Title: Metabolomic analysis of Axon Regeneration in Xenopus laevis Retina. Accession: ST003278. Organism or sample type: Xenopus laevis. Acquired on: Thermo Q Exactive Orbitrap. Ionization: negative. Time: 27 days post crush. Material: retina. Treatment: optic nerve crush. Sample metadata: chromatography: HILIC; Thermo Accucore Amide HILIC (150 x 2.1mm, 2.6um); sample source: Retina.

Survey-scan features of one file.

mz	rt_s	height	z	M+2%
189.931	783	2.8e3	-	-
164.838	783	2.5e3	-	-
121.943	783	2.5e3	-	-
84.950	784	3.4e4	-	-
82.971	784	3.0e4	-	-
92.006	784	2.2e4	-	-
102.956	784	1.4e4	-	-
180.899	784	1.2e4	-	-
92.927	784	1.0e4	-	-
91.001	784	9.8e3	-	-
93.007	784	8.6e3	-	-
94.989	784	4.3e3	-	-
88.003	784	3.7e3	-	-
87.706	784	3.3e3	-	-
89.023	784	3.0e3	-	-
87.705	784	2.3e3	-	-
94.924	786	7.7e3	-	-
130.956	786	2.2e3	-	-
306.919	786	2.0e3	-	-
205.839	787	4.1e4	-	-
207.836	787	4.1e4	-	-
259.816	787	3.9e4	-	-
439.685	787	3.6e4	-	-
180.972	787	3.0e4	-	-
166.832	787	2.8e4	-	-
443.679	787	2.3e4	-	-
223.849	787	1.7e4	-	-
136.861	787	1.7e4	-	-
248.961	787	1.5e4	-	-
155.873	787	1.3e4	-	-
209.833	787	1.1e4	-	-
286.081	787	1.1e4	-	-
140.912	787	1.0e4	-	-
184.886	787	1.0e4	-	-
186.103	787	1.0e4	-	-
214.135	787	9.9e3	-	-
119.946	787	9.7e3	-	-
194.988	787	9.5e3	-	-
174.955	787	9.1e3	-	-
200.119	787	9.0e3	-	-
262.976	787	8.9e3	-	-
135.970	787	8.7e3	-	-
148.007	787	8.5e3	-	-
159.844	787	8.4e3	-	-
228.994	787	7.5e3	-	-
236.096	787	6.1e3	-	-
177.844	787	6.0e3	-	-
116.003	787	5.6e3	-	-
173.084	787	5.0e3	-	-
113.988	787	5.0e3	-	-
188.971	787	5.0e3	-	-
142.909	787	4.9e3	-	-
190.894	787	3.8e3	-	-
993.338	787	3.6e3	-	-
182.988	787	3.5e3	-	-
244.985	787	3.0e3	-	-
136.862	792	2.3e4	-	-
105.018	792	2.2e4	-	-
136.861	792	6.7e3	-	-
84.950	794	1.7e4	-	-
92.006	794	6.9e3	-	-
330.964	794	5.5e3	-	-
107.993	794	2.9e3	-	-
93.007	794	2.6e3	-	-
87.706	794	1.5e3	-	-
105.018	795	3.5e4	-	-
161.842	795	3.4e4	-	-
166.832	795	3.2e4	-	-
180.972	795	3.2e4	-	-
127.000	795	2.9e4	-	-
437.688	795	2.7e4	-	-
187.860	795	2.6e4	-	-
223.849	795	2.4e4	-	-
381.160	795	2.3e4	-	-
163.839	795	2.3e4	-	-
128.959	795	2.2e4	-	-
123.901	795	2.1e4	-	-
119.034	795	2.1e4	-	-
209.833	795	1.9e4	-	-
467.716	795	1.8e4	-	-
155.873	795	1.6e4	-	-
469.713	795	1.6e4	-	-
159.844	795	1.5e4	-	-
248.960	795	1.5e4	-	-
186.103	795	1.5e4	-	-
170.870	795	1.5e4	-	-
214.135	795	1.4e4	-	-
445.676	795	1.3e4	-	-
135.970	795	1.3e4	-	-
140.912	795	1.2e4	-	-
200.119	795	1.2e4	-	-
148.006	795	1.1e4	-	-
286.081	795	1.1e4	-	-
119.946	795	1.1e4	-	-
177.844	795	1.0e4	-	-
204.944	795	1.0e4	-	-
190.928	795	9.6e3	-	-
129.975	795	9.4e3	-	-
262.976	795	8.6e3	-	-
170.943	795	8.1e3	-	-
228.994	795	7.8e3	-	-
182.022	795	7.8e3	-	-
383.157	795	7.7e3	-	-
142.909	795	7.5e3	-	-
173.084	795	7.4e3	-	-
125.899	795	7.1e3	-	-
413.650	795	7.1e3	-	-
194.988	795	7.0e3	-	-
150.886	795	6.8e3	-	-
238.932	795	6.6e3	-	-
116.927	795	6.5e3	-	-
182.988	795	6.5e3	-	-
421.227	795	6.4e3	-	-
236.096	795	5.9e3	-	-
250.112	795	5.9e3	-	-
222.080	795	5.5e3	-	-
418.605	795	5.4e3	-	-
116.003	795	4.9e3	-	-
188.971	795	4.8e3	-	-
188.897	795	4.8e3	-	-
167.931	795	4.7e3	-	-
146.965	795	4.3e3	-	-
169.873	795	4.3e3	-	-
280.070	795	3.8e3	-	-
215.868	795	2.4e3	-	-
162.902	795	2.0e3	-	-
68.994	795	2.0e3	-	-
789.357	795	1.6e3	-	-
80.974	798	3.6e4	-	-
91.004	798	1.8e3	-	-
164.835	802	3.5e4	-	-
134.864	802	3.4e4	-	-
257.819	802	2.8e4	-	-
255.822	802	2.7e4	-	-
173.091	802	2.6e4	-	-
134.865	802	2.4e4	-	-
193.815	802	2.1e4	-	-
219.855	802	1.3e4	-	-
221.852	802	1.3e4	-	-
198.808	802	9.2e3	-	-
259.816	802	9.0e3	-	-
186.103	802	5.7e3	-	-
138.859	802	3.5e3	-	-
164.836	804	5.2e3	-	-
160.842	805	9.7e3	-	-
789.379	807	1.8e3	-	-
84.950	810	1.9e4	-	-
107.993	810	4.9e3	-	-
262.976	810	4.8e3	-	-
179.841	810	2.2e3	-	-
298.097	810	2.1e3	-	-
134.894	811	4.8e3	-	-
136.862	813	4.0e4	-	-
205.839	813	4.0e4	-	-
180.972	813	3.8e4	-	-
441.681	813	3.7e4	-	-
158.846	813	2.9e4	-	-
128.959	813	2.8e4	-	-
92.927	813	2.8e4	-	-
127.000	813	2.7e4	-	-
92.006	813	2.6e4	-	-
102.956	813	2.5e4	-	-
248.960	813	2.2e4	-	-
443.678	813	2.1e4	-	-
161.841	813	2.0e4	-	-
119.034	813	2.0e4	-	-
94.924	813	1.6e4	-	-
159.844	813	1.5e4	-	-
136.861	813	1.4e4	-	-
209.833	813	1.4e4	-	-
123.901	813	1.4e4	-	-
187.860	813	1.3e4	-	-
189.857	813	1.1e4	-	-
93.007	813	1.0e4	-	-
467.716	813	1.0e4	-	-
194.988	813	1.0e4	-	-
170.943	813	9.7e3	-	-
155.873	813	9.2e3	-	-
257.053	813	8.6e3	-	-
129.975	813	8.2e3	-	-
135.970	813	8.2e3	-	-
316.948	813	7.6e3	-	-
138.859	813	7.3e3	-	-
258.819	813	7.2e3	-	-
256.822	813	7.2e3	-	-
186.103	813	7.0e3	-	-
253.827	813	6.5e3	-	-
471.710	813	6.0e3	-	-
219.097	813	5.9e3	-	-
180.899	813	5.8e3	-	-
118.930	813	5.8e3	-	-
113.988	813	5.7e3	-	-
152.883	813	5.7e3	-	-
411.653	813	5.7e3	-	-
261.813	813	5.6e3	-	-
174.955	813	5.4e3	-	-
413.650	813	5.3e3	-	-
184.886	813	4.8e3	-	-
264.935	813	4.6e3	-	-
465.719	813	4.4e3	-	-
